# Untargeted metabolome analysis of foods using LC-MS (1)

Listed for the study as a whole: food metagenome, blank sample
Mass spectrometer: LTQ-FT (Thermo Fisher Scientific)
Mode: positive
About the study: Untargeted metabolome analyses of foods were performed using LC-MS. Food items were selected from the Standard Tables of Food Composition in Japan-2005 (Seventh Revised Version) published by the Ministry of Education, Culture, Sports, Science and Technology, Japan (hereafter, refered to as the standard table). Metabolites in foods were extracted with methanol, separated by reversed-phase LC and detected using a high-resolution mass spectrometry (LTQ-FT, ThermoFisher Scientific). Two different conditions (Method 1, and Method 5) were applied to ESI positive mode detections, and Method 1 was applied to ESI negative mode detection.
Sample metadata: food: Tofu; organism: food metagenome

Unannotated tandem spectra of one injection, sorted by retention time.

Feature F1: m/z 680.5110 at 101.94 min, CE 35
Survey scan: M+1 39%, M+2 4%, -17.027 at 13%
ProductMz	Relative [%]
489.1999	15.9
529.6285	17.3
536.4335	16.6
544.4020	18.6
581.5225	27.1
609.6398	15.8
613.3112	25.0
627.4942	86.0
631.1940	23.7
634.4547	18.8
643.2868	31.0
644.4283	51.9
645.3970	66.6
649.3957	17.9
660.7334	17.6
661.8235	62.8
662.4782	100.0
663.3856	21.8

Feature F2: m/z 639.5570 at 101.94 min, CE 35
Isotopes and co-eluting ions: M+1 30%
ProductMz	Relative [%]
189.0882	4.7
225.0652	4.6
249.1832	7.5
301.3359	7.6
369.2314	9.9
371.2784	47.8
373.4069	4.8
385.7551	4.3
386.7102	7.3
389.3409	26.2
406.8721	6.6
481.4915	5.5
511.3737	4.3
582.9056	5.2
611.5714	48.3
621.4454	100.0

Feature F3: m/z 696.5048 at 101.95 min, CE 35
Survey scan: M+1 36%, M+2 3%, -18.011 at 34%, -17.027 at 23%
ProductMz	Relative [%]
385.2740	84.5
441.4882	58.0
561.4872	26.8
562.4971	30.6
599.6063	30.0
611.5510	34.5
612.5859	39.9
629.5938	100.0
630.4651	95.7
644.6188	33.0
647.3782	65.4
648.3790	40.4
661.4702	45.6
662.4038	52.5
669.6276	39.2
679.3268	59.2
680.0626	36.9
680.6861	25.9

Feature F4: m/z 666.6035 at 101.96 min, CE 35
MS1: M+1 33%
ProductMz	Relative [%]
410.4598	21.6
411.4740	13.7
477.6577	17.1
494.4589	14.2
506.6605	28.6
516.6249	24.1
517.4222	16.4
550.4521	20.1
559.3150	18.9
573.5595	13.3
585.3835	17.1
596.3297	24.6
599.3102	48.0
605.6125	13.9
617.1419	26.8
634.5708	14.4
635.5496	34.3
648.5388	100.0

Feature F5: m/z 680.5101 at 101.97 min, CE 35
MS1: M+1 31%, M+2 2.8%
ProductMz	Relative [%]
227.1689	16.4
300.1091	14.9
351.6541	29.8
381.2578	19.6
442.5172	20.3
477.5425	19.7
560.6142	17.8
569.5436	14.9
613.2421	38.2
619.4954	22.8
626.6060	67.7
627.4562	100.0
644.6091	51.9
645.5422	53.4
649.0020	40.7
661.9882	67.9
662.6187	70.7
663.5695	20.1

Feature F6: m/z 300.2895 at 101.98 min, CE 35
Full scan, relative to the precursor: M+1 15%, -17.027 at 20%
ProductMz	Relative [%]
282.2078	11.0
283.3078	100.0

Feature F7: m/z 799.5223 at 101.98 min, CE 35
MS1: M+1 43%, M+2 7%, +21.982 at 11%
ProductMz	Relative [%]
461.5486	18.3
471.5709	19.8
479.5773	18.0
505.2825	31.3
521.5757	23.9
611.2579	25.4
623.3073	23.0
627.5750	40.0
641.0461	23.7
650.3412	25.8
665.7294	27.9
687.7651	27.5
701.5886	26.2
728.4241	19.3
763.6428	16.6
780.8071	52.3
781.6243	100.0
782.5764	20.9

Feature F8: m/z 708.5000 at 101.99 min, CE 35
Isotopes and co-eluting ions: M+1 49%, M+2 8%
ProductMz	Relative [%]
293.2910	16.4
367.3428	10.3
409.3975	4.8
577.3857	4.0
627.5045	22.4
641.4882	24.1
645.0432	5.3
659.4877	100.0
663.4614	12.6
677.3099	8.2

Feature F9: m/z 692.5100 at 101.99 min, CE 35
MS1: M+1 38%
ProductMz	Relative [%]
331.2941	4.5
349.3805	6.1
351.2728	6.4
504.9863	10.5
505.6047	4.5
525.5152	4.5
529.6566	4.7
543.3275	39.6
545.4490	4.8
607.6024	19.6
624.9973	24.4
625.6223	100.0
642.7242	10.6
643.4715	33.4
656.9271	7.4
657.5580	8.4
674.6819	5.1
675.3400	6.8

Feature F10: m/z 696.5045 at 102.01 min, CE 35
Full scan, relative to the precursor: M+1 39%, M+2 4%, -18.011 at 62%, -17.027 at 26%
ProductMz	Relative [%]
371.3018	12.2
385.4327	8.5
529.4888	24.4
531.5413	9.6
561.5511	13.6
611.5237	29.6
628.4700	100.0
629.6434	88.9
643.4083	29.5
646.3546	56.4
647.3959	48.9
660.7307	18.2
661.6465	29.1
664.3758	18.4
665.3203	17.4
677.4504	12.4
678.5697	19.7
679.5623	18.4

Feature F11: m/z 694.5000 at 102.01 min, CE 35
ProductMz	Relative [%]
559.4590	4.0
609.5786	5.2
626.5424	9.3
627.5223	100.0
644.7787	15.6
645.4626	33.9
659.4437	38.5
663.5161	25.1
676.3962	4.7

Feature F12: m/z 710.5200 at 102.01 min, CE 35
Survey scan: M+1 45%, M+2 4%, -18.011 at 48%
ProductMz	Relative [%]
367.3837	20.0
505.4507	15.8
531.5609	14.8
535.4089	10.8
543.3295	21.4
561.4097	23.0
625.6226	22.5
628.4942	23.4
629.4476	11.7
642.6887	13.7
643.5768	59.0
660.4942	84.4
661.5172	100.0
664.5045	15.6
675.5703	12.2
679.0071	22.1
692.6376	13.4
693.2960	12.1

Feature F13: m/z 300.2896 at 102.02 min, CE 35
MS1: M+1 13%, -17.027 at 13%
ProductMz	Relative [%]
139.0028	4.2
216.1364	4.9
233.2157	5.6
239.1648	6.1
282.3455	100.0

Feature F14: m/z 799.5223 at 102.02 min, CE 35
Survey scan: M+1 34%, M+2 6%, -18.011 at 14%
ProductMz	Relative [%]
411.6623	24.7
503.4722	22.3
504.8907	14.9
505.5492	18.5
516.7297	28.5
531.2200	13.7
553.2394	13.1
577.5562	21.2
605.6015	20.0
627.4572	44.5
630.5261	17.7
665.9395	20.2
675.6078	12.3
699.6823	23.5
753.8996	15.4
762.7332	12.5
763.5451	39.5
781.5353	100.0

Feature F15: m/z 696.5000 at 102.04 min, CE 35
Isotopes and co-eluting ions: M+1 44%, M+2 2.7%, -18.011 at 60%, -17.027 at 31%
ProductMz	Relative [%]
522.0936	7.2
529.4184	22.7
530.4287	7.1
561.3557	9.3
610.3687	5.6
611.4767	11.3
628.4160	100.0
629.5167	79.9
643.4517	12.5
645.8185	15.3
646.4999	50.2
647.3740	43.3
660.5620	19.2
661.6686	23.1
664.4498	14.6
665.4344	22.7
678.5946	22.1
679.6882	6.6

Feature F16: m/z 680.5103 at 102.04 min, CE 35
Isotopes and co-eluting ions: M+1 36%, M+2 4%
ProductMz	Relative [%]
387.4434	17.0
389.3591	8.5
391.4108	6.5
430.4741	7.3
467.5508	8.0
549.3011	9.1
595.2773	10.8
607.4813	8.6
614.2272	15.2
621.7188	11.8
628.5318	49.7
631.5459	9.8
632.4470	20.2
640.2969	6.5
645.5935	29.7
646.5237	48.4
650.2491	10.9
663.3991	100.0

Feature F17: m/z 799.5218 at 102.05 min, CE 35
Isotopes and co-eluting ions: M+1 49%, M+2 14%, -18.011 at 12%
ProductMz	Relative [%]
491.3616	14.2
505.7292	20.5
525.7515	19.1
545.3876	22.0
561.7528	16.4
625.6541	14.1
626.7130	17.6
627.3679	71.6
649.5150	18.8
665.3183	13.8
707.7753	20.2
723.7917	22.0
736.4288	17.9
755.4176	31.8
762.7529	22.8
763.5770	40.5
780.7775	64.0
781.7597	100.0

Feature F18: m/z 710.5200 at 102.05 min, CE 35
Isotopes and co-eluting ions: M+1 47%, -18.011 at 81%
ProductMz	Relative [%]
367.3304	21.3
368.2646	14.5
383.3967	9.0
505.3476	9.1
521.4515	14.7
531.4896	15.0
543.5190	21.7
561.3337	13.4
628.5181	14.3
643.4799	62.9
647.4534	9.6
660.5424	45.9
661.4638	100.0
664.2756	9.2
675.5303	14.6
679.2615	25.4
692.3694	18.3
693.3737	22.4

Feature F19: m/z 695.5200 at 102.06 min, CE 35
ProductMz	Relative [%]
627.4791	100.0
628.5297	55.4
645.3182	54.2
646.3696	25.6
659.6138	12.7
660.6220	15.2
663.2714	12.9
664.3895	14.4

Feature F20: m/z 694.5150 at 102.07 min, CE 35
ProductMz	Relative [%]
521.4836	4.8
544.4881	6.9
626.6819	16.6
627.4930	100.0
641.6940	4.1
644.1595	4.4
645.3300	46.5
659.0204	9.3
659.6558	37.5
663.4554	11.2
675.6450	4.1
677.2993	4.7

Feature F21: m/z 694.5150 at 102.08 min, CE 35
ProductMz	Relative [%]
489.2964	8.7
529.4786	14.3
531.5718	7.0
611.6420	8.6
627.8623	17.4
628.4705	100.0
629.4819	73.7
643.5836	6.2
646.3350	52.2
647.4603	43.1
659.8502	6.7
660.7054	24.0
661.5693	18.1
664.4765	17.0
665.4436	7.7
678.0645	11.2
678.7491	6.0
679.5124	5.3

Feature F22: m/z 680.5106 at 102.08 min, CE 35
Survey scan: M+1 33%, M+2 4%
ProductMz	Relative [%]
237.1997	12.2
254.9714	12.3
331.2604	16.6
351.2799	14.0
375.3430	12.6
481.5851	19.2
525.6537	22.7
549.2690	21.7
561.4111	31.5
563.3674	14.0
565.4597	14.0
613.4193	15.2
628.6181	65.3
645.4505	34.8
646.4266	59.5
650.5656	23.0
652.1322	18.0
663.3906	100.0

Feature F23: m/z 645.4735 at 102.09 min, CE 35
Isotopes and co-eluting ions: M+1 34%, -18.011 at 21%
ProductMz	Relative [%]
571.5501	4.8
609.4789	17.4
627.4485	100.0

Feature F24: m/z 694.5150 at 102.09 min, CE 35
ProductMz	Relative [%]
368.3325	4.5
522.4715	7.2
559.9496	5.9
627.4500	73.0
628.4510	100.0
642.5521	7.8
645.2926	52.3
646.3301	69.0
659.5466	6.1
660.6335	44.5
663.3828	9.7
664.4711	15.8
678.6292	4.9

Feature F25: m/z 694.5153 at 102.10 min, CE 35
ProductMz	Relative [%]
351.3268	4.1
626.8465	10.9
627.5754	100.0
641.3809	5.1
645.2655	56.4
659.4767	51.3
663.3541	10.9

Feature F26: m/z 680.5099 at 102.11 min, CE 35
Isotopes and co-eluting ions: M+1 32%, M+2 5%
ProductMz	Relative [%]
282.9630	10.3
331.2554	17.4
383.3327	13.1
387.3785	18.1
481.0043	23.2
491.3745	14.4
564.1555	10.3
589.4855	11.0
595.3498	12.9
609.8621	13.7
613.7987	14.0
628.3291	49.3
632.3860	28.1
635.8276	12.5
645.7521	29.5
646.5521	13.1
662.7280	14.5
663.5904	100.0

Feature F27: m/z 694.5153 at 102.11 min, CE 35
ProductMz	Relative [%]
351.2535	5.1
529.7039	4.9
609.6092	5.5
627.4244	95.7
628.5623	100.0
645.2725	45.5
646.3043	59.4
659.5227	9.4
660.4810	51.4
663.6050	15.7
664.4444	14.3
677.5341	8.8

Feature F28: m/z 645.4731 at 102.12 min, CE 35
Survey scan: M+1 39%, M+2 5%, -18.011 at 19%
ProductMz	Relative [%]
517.7737	4.0
571.5331	4.6
609.6982	7.3
627.3962	100.0
628.4472	4.2

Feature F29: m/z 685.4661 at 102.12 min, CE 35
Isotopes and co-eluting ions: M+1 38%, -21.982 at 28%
ProductMz	Relative [%]
256.3091	15.0
333.2516	16.5
335.3380	100.0
349.0903	7.7
351.3512	8.3
373.2437	40.1
389.2928	14.6
390.7195	23.4
391.4495	86.7
392.3798	15.9
407.3239	9.6
430.4354	9.1
587.5446	11.5
598.1772	9.2
617.3826	12.7
630.3746	8.3
666.7679	11.3
667.6053	33.7

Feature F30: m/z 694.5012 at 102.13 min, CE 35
ProductMz	Relative [%]
627.4463	100.0
628.5712	83.3
645.3615	55.9
646.3774	47.4
659.7336	13.4
660.6387	42.0
663.2781	8.9
664.4816	17.6
677.6846	4.4

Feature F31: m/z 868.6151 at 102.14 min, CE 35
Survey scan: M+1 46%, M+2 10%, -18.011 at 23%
ProductMz	Relative [%]
257.1225	28.4
439.3058	44.3
505.5741	58.0
521.3245	33.8
543.6913	32.1
557.7422	32.1
561.2877	32.3
670.4612	34.5
685.5326	40.9
689.3058	34.2
697.6846	35.1
741.7227	31.2
783.6806	53.7
809.5737	100.0
814.7947	32.0
815.9452	69.2
817.3353	42.1
837.7991	52.8

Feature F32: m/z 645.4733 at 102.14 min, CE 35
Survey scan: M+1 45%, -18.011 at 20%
ProductMz	Relative [%]
609.5898	9.3
627.4575	100.0
628.2299	6.5

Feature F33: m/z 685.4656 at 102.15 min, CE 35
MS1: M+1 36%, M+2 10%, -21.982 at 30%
ProductMz	Relative [%]
317.3880	20.5
333.2112	6.1
335.3194	97.7
351.4070	6.4
373.3361	40.7
374.3956	5.9
389.3073	12.0
390.3009	5.0
391.3090	100.0
392.4432	13.3
458.6721	4.7
541.1351	5.9
585.5889	8.7
586.6387	4.4
649.5170	5.8
666.4081	17.3
667.5189	35.8
668.4255	6.6

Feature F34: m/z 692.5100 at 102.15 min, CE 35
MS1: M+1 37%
ProductMz	Relative [%]
349.2932	4.7
351.4066	7.6
505.3091	12.3
527.4665	4.3
531.3991	12.1
543.4200	49.8
545.4659	33.4
607.4320	20.9
625.4136	100.0
642.7587	8.4
643.4714	59.8
657.5405	9.9
661.3328	5.5
673.7248	4.6
674.5844	9.0

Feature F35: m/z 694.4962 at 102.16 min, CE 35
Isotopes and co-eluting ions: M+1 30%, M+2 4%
ProductMz	Relative [%]
367.1847	4.0
627.4399	100.0
628.5463	44.8
645.3312	63.5
646.3418	33.4
659.4922	23.4
660.4846	24.1
663.3502	16.5
664.5313	10.9
677.6848	4.8

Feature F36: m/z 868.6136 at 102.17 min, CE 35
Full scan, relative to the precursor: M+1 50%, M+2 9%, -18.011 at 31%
ProductMz	Relative [%]
291.2763	22.6
353.0582	33.8
489.4090	26.7
524.2930	36.3
537.1125	25.5
543.4700	35.7
559.6464	26.8
695.6245	47.9
696.7094	43.2
700.8580	61.8
717.5071	35.9
797.8392	28.8
800.2390	82.1
801.6938	45.5
815.8840	50.8
849.6195	56.4
850.6100	100.0
851.4045	25.2

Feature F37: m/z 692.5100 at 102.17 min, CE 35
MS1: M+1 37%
ProductMz	Relative [%]
272.2718	5.9
291.2450	4.2
513.7780	4.1
525.5684	6.0
531.3594	8.5
543.3960	55.5
545.4426	29.9
589.1992	7.4
618.4164	4.2
625.5375	100.0
643.5010	41.0
660.5983	4.4

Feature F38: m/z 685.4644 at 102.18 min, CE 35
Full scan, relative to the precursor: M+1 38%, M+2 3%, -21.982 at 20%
ProductMz	Relative [%]
317.2135	17.9
335.2949	100.0
351.2023	7.5
373.2620	17.4
391.3663	87.2
407.4152	6.6
417.4106	4.9
529.8809	6.0
543.3982	6.0
570.2822	7.2
575.6806	6.7
585.4855	7.5
586.5873	7.1
600.4625	6.2
649.9319	6.6
666.8687	23.3
667.6426	20.4
669.1446	7.4

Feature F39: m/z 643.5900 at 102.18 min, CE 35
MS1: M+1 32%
ProductMz	Relative [%]
275.0667	6.7
277.1803	6.8
335.4030	4.9
379.2187	9.7
397.4387	4.8
431.4156	10.2
471.4594	6.9
482.4298	5.0
495.0322	4.4
499.5870	4.6
527.4938	12.4
545.3474	6.6
576.9757	6.4
591.0358	6.2
594.4566	9.8
597.6154	7.4
607.5862	10.8
625.4940	100.0

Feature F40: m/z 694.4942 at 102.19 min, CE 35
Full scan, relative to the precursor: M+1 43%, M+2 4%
ProductMz	Relative [%]
351.4124	6.1
367.2432	9.3
521.2153	4.6
544.5590	7.1
545.4793	4.3
546.3813	9.5
559.4421	4.1
609.4481	5.1
625.7656	5.5
626.6507	19.7
627.4882	100.0
641.5681	11.4
644.4692	10.9
645.4074	58.6
659.4915	96.0
663.4268	15.0
677.5468	6.6

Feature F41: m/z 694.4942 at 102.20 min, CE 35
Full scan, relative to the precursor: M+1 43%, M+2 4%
ProductMz	Relative [%]
521.3162	9.1
534.3622	4.2
544.6491	8.9
545.6642	5.2
570.5150	4.6
627.4634	100.0
628.4374	62.2
642.5432	7.4
645.2237	36.4
646.3469	63.9
659.5865	10.6
660.5084	57.1
663.6577	16.7
664.3323	5.8
677.5252	5.9
678.3679	5.6

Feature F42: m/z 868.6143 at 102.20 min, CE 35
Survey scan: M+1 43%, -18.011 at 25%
ProductMz	Relative [%]
423.1902	54.4
439.4219	44.9
529.5386	51.5
543.6113	70.0
575.4644	62.6
643.3749	62.0
683.6229	50.6
697.3218	46.5
699.4001	54.2
701.2712	79.2
715.4025	58.2
779.7014	48.4
783.5323	64.3
787.2151	80.4
800.6607	100.0
815.6554	48.5
833.6114	56.6
850.4983	63.8

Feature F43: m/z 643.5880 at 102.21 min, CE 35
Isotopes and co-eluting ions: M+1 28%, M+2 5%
ProductMz	Relative [%]
281.2458	4.5
293.2250	4.6
311.1497	4.6
461.8185	4.0
499.5056	5.4
527.4467	4.1
531.3501	4.1
541.6640	4.2
542.9587	18.1
545.4177	7.4
585.5627	4.4
607.5892	10.0
612.4904	9.2
615.0555	4.5
625.4785	100.0
626.5593	9.2

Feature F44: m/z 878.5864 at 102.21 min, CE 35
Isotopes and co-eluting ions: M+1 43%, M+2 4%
ProductMz	Relative [%]
503.2167	37.3
505.5320	38.9
511.3711	34.8
521.3672	43.8
525.3400	50.8
625.6227	78.2
639.6792	45.8
661.4065	41.1
683.5792	49.3
693.3530	29.7
742.7254	31.2
762.1673	38.4
779.5665	49.5
811.3457	100.0
825.3940	45.6
847.1241	82.4
859.7734	74.7
860.7006	62.1

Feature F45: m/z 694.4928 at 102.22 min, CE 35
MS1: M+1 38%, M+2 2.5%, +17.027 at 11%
ProductMz	Relative [%]
293.3409	6.9
367.3638	6.8
544.4213	5.8
545.6056	7.6
546.4072	6.8
547.4033	4.9
559.4844	6.6
609.5532	6.9
626.6312	22.4
627.5571	91.3
641.6162	13.4
644.5099	12.5
645.4316	58.9
659.4520	100.0
662.7768	6.5
663.5428	25.5
676.3970	4.5
677.3320	7.7

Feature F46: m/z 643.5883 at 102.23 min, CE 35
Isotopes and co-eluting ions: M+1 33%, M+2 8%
ProductMz	Relative [%]
179.0558	4.7
229.2268	4.4
293.2863	12.6
501.4664	4.5
527.3422	8.7
530.5665	4.7
533.2482	8.2
543.6567	11.1
555.6577	4.7
569.6026	4.5
583.4528	5.8
594.6015	7.5
607.4850	38.1
612.4106	7.9
624.5917	5.7
625.4485	100.0
626.1675	31.1
626.8002	7.7

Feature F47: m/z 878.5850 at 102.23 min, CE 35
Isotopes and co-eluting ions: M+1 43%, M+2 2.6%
ProductMz	Relative [%]
405.3757	28.1
429.4164	31.4
519.5443	28.8
522.7151	68.6
533.1329	40.9
553.2341	29.1
621.0727	51.0
641.4290	77.4
720.5731	42.2
743.2016	46.7
765.4780	52.6
792.4905	57.2
809.3941	29.2
811.5484	57.2
825.3669	65.2
829.6486	100.0
859.6826	47.5
860.6821	38.1

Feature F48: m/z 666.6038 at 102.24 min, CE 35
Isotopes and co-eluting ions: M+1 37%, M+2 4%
ProductMz	Relative [%]
381.0475	16.0
389.3848	13.6
395.1666	7.3
400.9783	10.5
406.9180	10.0
435.1064	6.9
457.2780	7.7
506.2363	7.0
535.5244	6.8
567.1957	11.8
597.2902	9.9
607.3058	18.3
618.4648	13.2
623.7342	8.9
631.4599	14.5
632.2799	6.8
649.4948	100.0
650.4110	12.7

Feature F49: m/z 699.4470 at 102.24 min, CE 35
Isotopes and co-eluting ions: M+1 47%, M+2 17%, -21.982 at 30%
ProductMz	Relative [%]
333.2981	62.5
389.3170	100.0
491.4406	5.1
527.5030	6.4
545.7087	6.0
563.1967	6.5
585.5524	6.2
599.4841	9.6
613.5712	7.1
631.4749	13.6
645.5875	13.5
649.4192	5.9
663.4079	21.3
664.5368	4.3
671.6809	22.1
680.5756	15.2
681.6218	24.8
682.5275	5.2

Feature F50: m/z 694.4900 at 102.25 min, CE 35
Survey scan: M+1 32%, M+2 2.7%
ProductMz	Relative [%]
293.1521	6.5
351.3384	5.6
367.3246	8.6
521.3691	7.9
545.4271	4.3
559.5236	8.0
577.3560	6.0
609.4591	8.9
626.4859	18.8
627.4382	91.0
641.5080	14.0
644.5574	13.8
645.5016	48.6
659.5034	100.0
663.3310	42.7
676.8375	4.1
677.5862	5.7

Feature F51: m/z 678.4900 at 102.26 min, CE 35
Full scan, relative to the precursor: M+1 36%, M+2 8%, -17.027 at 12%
ProductMz	Relative [%]
353.2703	21.6
423.1895	20.1
426.0414	15.8
467.4528	16.9
503.3516	24.4
505.4483	16.2
519.1559	15.4
571.4887	18.4
573.5423	21.4
603.0051	20.8
614.2589	18.6
624.7747	22.2
625.5081	28.1
629.6030	24.9
641.6254	41.1
642.8730	15.4
660.0737	100.0
661.0607	24.9

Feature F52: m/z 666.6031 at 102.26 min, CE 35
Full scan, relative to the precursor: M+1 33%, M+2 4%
ProductMz	Relative [%]
341.3064	15.6
387.0400	30.8
389.0021	25.9
406.7089	24.2
415.2309	35.8
423.0441	43.8
461.1525	65.4
498.7944	21.6
516.0473	14.2
527.2859	56.0
529.9031	16.5
569.5477	25.3
608.7089	24.5
614.5405	12.9
621.3700	10.1
631.6533	36.5
648.9379	29.7
649.7082	100.0

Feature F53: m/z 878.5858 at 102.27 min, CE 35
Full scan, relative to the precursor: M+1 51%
ProductMz	Relative [%]
329.3710	30.9
353.3833	21.9
421.2020	21.6
519.5481	36.5
541.2964	43.7
545.4725	30.0
579.6682	26.6
625.5404	44.8
669.3853	24.1
699.6225	29.2
751.4858	31.7
770.8529	51.8
793.3018	68.0
810.8576	58.6
811.7475	65.1
818.6050	32.9
850.1466	22.9
860.6819	100.0

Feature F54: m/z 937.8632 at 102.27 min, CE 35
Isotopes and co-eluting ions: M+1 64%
ProductMz	Relative [%]
307.7609	9.5
417.0969	100.0
431.1887	25.9
468.2238	9.7
571.4707	15.9
587.7399	21.2
603.8852	11.4
623.7652	10.4
625.3848	15.9
641.2664	23.1
643.8267	11.2
659.2368	16.3
680.6856	9.5
685.5923	20.6
779.2471	15.7
877.8374	13.3
902.3796	33.3
919.9186	10.6

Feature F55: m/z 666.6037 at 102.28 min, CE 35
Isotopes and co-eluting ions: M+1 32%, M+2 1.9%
ProductMz	Relative [%]
333.1948	10.3
422.2852	11.0
461.1579	10.7
463.2084	18.2
476.6626	14.7
479.9604	14.0
501.1097	11.2
514.8834	12.0
518.6616	13.3
539.6016	11.4
599.4407	20.1
622.5970	14.1
624.2864	11.1
631.0612	33.2
638.6821	13.2
648.5217	100.0
649.4955	62.9
657.0192	14.6

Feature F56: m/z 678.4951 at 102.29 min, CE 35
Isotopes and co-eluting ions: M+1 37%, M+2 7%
ProductMz	Relative [%]
227.9273	15.3
393.1619	11.6
399.2704	11.0
480.4762	12.2
501.7816	13.8
505.4819	13.5
506.4433	18.5
513.0237	16.4
588.6218	12.8
611.4401	18.0
618.5784	13.5
629.6280	16.2
643.2225	43.2
647.1436	12.1
651.4944	16.2
659.3034	41.2
660.3618	100.0
661.3412	68.8

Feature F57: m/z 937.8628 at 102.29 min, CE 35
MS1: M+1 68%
ProductMz	Relative [%]
417.2105	100.0
431.1844	62.7
433.1104	7.0
435.0137	12.3
458.5504	11.1
625.2328	12.3
627.6386	8.5
643.6010	8.4
669.2243	8.0
685.7526	16.3
788.0064	9.3
823.8463	5.8
837.6285	8.7
852.6649	5.8
863.5042	5.5
901.5997	10.5
919.5151	25.0
920.4594	21.6

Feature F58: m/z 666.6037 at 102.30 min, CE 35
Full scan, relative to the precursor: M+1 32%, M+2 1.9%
ProductMz	Relative [%]
277.2683	14.1
380.4507	12.7
387.2267	15.2
389.2888	21.3
392.3693	13.1
399.4024	18.3
401.2803	17.8
406.8912	30.5
413.3411	20.6
477.5525	10.8
497.3837	13.1
555.8267	10.7
597.5490	73.9
621.5175	13.0
625.5176	22.5
630.9897	19.1
649.3361	100.0
650.4265	36.6

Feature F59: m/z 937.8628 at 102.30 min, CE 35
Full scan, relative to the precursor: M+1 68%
ProductMz	Relative [%]
371.0005	12.9
417.1196	100.0
418.1273	25.1
430.9241	24.8
433.3086	25.3
447.0904	17.8
469.2343	18.4
473.1621	13.2
566.4805	13.2
631.4619	14.6
670.3693	21.6
685.5418	28.3
686.7330	16.0
707.9134	12.1
780.6853	13.7
879.8865	15.9
920.4592	58.9
921.2056	40.5

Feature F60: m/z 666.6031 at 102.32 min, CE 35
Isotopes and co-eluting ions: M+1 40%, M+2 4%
ProductMz	Relative [%]
294.2438	9.0
327.3345	16.3
373.4431	26.7
389.0055	18.1
498.2195	17.6
531.4055	10.9
566.4203	15.8
597.4792	32.0
599.5156	24.7
604.3478	10.1
613.5063	25.1
617.3630	20.5
620.5680	11.5
625.6612	13.6
630.7599	14.8
644.3176	20.6
648.6609	100.0
649.4039	20.7

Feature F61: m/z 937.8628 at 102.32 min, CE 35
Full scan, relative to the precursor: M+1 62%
ProductMz	Relative [%]
363.0778	16.7
417.1721	100.0
431.2115	67.6
434.9639	13.9
457.8774	15.4
590.4665	15.4
626.6246	10.9
627.8458	12.2
685.6865	34.4
687.6258	13.6
720.7945	12.5
829.1343	26.4
845.6027	14.6
852.0846	14.5
901.7298	20.1
919.4395	39.3
920.1624	57.5
922.1086	19.5

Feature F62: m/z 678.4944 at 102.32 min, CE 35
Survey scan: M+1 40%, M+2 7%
ProductMz	Relative [%]
319.3560	17.8
367.4380	27.4
408.8925	15.3
427.1992	29.6
527.3375	23.2
531.9330	12.7
541.4509	27.4
575.5479	18.1
588.2605	18.9
593.2202	15.7
595.6539	15.3
610.6437	15.2
611.5588	23.6
631.7299	23.2
643.4061	98.3
647.3493	14.2
660.4446	95.5
661.3019	100.0

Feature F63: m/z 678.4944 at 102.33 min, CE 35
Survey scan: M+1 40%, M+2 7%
ProductMz	Relative [%]
353.1257	18.6
423.1838	31.2
531.5043	18.4
545.0435	22.9
553.5499	19.1
570.0491	19.8
598.7022	15.8
606.5649	17.5
613.4029	20.4
627.5788	60.1
631.0177	30.7
634.2960	18.0
635.6210	18.2
644.4352	53.4
645.4136	72.1
649.3928	34.8
662.4399	100.0
663.4893	17.2

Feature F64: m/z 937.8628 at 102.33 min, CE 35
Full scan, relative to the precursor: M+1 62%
ProductMz	Relative [%]
417.1945	100.0
418.2271	24.0
431.0437	51.4
432.1394	18.8
433.3529	9.3
449.0483	14.3
458.4246	8.5
472.4462	7.9
590.2512	11.8
626.4579	11.1
629.4969	8.1
686.6620	13.5
702.6512	9.7
839.4863	7.7
864.4131	8.1
907.2702	8.6
920.5989	28.8
921.5432	13.3

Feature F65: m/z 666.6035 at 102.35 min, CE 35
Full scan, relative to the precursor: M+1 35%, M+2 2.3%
ProductMz	Relative [%]
327.2994	16.3
337.1895	9.6
355.3442	10.6
373.3466	15.2
463.2474	9.8
503.4562	9.2
554.5607	9.9
589.4474	14.8
592.3014	11.6
597.7128	8.0
603.4157	11.9
617.2814	27.0
630.3846	8.2
631.3161	11.2
635.6076	11.1
638.3153	17.1
648.6173	100.0
649.6160	11.7

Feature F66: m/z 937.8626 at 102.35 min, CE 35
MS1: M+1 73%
ProductMz	Relative [%]
415.1901	4.9
417.1650	100.0
418.1618	28.9
431.0526	64.6
432.1770	6.0
433.6847	7.3
435.1640	11.7
449.1670	12.6
481.4533	5.5
503.1556	5.2
613.1085	7.6
669.2979	10.9
670.3150	5.4
685.5073	19.5
686.6710	11.8
820.4745	5.1
853.4378	7.5
920.6132	15.0

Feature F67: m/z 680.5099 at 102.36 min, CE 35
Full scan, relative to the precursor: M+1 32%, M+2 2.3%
ProductMz	Relative [%]
331.4097	11.5
379.9299	14.4
503.4547	20.6
505.4191	10.9
513.5432	10.6
527.3049	10.7
563.8629	11.7
601.2610	10.9
613.5175	16.5
627.0775	22.1
627.6901	20.6
630.2728	13.5
634.3061	14.4
644.7816	31.1
645.4984	100.0
649.2980	44.3
662.1406	72.5
662.8939	72.2

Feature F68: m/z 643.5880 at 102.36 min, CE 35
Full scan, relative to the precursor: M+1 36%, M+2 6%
ProductMz	Relative [%]
341.0376	4.3
380.8687	4.2
446.3328	4.2
467.2917	4.0
472.4946	5.2
523.1450	16.7
532.5309	6.0
546.4741	13.0
577.3019	5.7
586.4711	4.8
595.4885	9.3
598.2839	8.2
599.2635	4.3
608.6345	15.7
609.5778	4.3
613.5804	6.1
626.5271	100.0
627.3600	22.1

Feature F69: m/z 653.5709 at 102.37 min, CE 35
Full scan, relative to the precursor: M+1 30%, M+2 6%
ProductMz	Relative [%]
201.0409	11.3
215.0260	15.8
265.3086	13.4
323.3375	15.0
333.0855	12.5
341.2538	16.4
355.1459	19.6
369.1655	11.7
371.4254	22.4
383.2979	100.0
389.3159	20.7
401.2910	51.6
406.8897	12.8
429.8395	11.3
578.5029	9.6
595.5131	10.0
599.7199	13.5
635.6019	85.9

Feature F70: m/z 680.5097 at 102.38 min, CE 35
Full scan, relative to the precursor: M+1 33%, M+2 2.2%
ProductMz	Relative [%]
331.3049	13.0
347.4114	16.1
387.3268	19.9
397.0740	11.8
529.7165	11.3
549.4422	12.9
553.6043	11.4
569.6311	10.8
613.5723	20.3
627.3926	57.5
631.3671	41.4
644.7939	81.1
645.6144	100.0
647.2891	10.9
648.9289	74.1
649.6010	29.1
662.4057	32.3
663.4985	25.4

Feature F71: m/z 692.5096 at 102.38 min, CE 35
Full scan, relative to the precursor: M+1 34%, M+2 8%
ProductMz	Relative [%]
367.2944	4.0
521.3986	7.3
546.4057	6.3
559.4294	5.3
577.4492	7.8
609.5094	10.8
626.8257	9.9
627.5435	100.0
641.4823	11.5
644.1840	4.4
645.3129	66.7
659.4820	48.4
662.9777	6.1
663.5815	18.8
676.5330	4.8
677.5949	7.9

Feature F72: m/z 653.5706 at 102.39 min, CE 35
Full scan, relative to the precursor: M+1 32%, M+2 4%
ProductMz	Relative [%]
201.0597	12.8
229.0563	12.7
333.3000	11.5
355.0618	9.2
383.3678	100.0
389.3657	21.2
394.4023	9.0
401.3092	20.9
406.6890	22.1
425.3472	13.3
439.3475	8.8
443.2579	21.4
571.8481	8.8
572.6368	9.8
593.4549	28.5
599.5726	11.4
635.1906	25.2
635.8196	29.8

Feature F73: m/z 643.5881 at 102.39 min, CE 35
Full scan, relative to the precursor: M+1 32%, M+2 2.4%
ProductMz	Relative [%]
349.3572	5.5
363.8638	4.1
398.4275	4.6
514.1670	4.1
523.1624	21.6
544.6928	5.3
545.8176	4.0
546.4778	16.3
552.6742	9.6
570.4399	6.0
595.4250	11.0
608.4256	12.9
609.0905	10.6
613.2527	6.1
616.4745	8.7
625.8760	8.7
626.6125	100.0
627.4290	11.4

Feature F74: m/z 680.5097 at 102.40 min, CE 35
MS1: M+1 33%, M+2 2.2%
ProductMz	Relative [%]
317.2885	16.0
333.2567	23.7
373.3449	21.2
389.2979	21.4
407.4778	11.4
430.4545	21.2
529.3902	13.3
531.3780	10.2
571.5284	52.6
583.4901	18.3
585.4604	100.0
597.3021	23.8
629.3763	26.6
646.7077	38.4
647.5202	33.5
663.6302	20.3
664.5797	34.7
665.5501	23.8
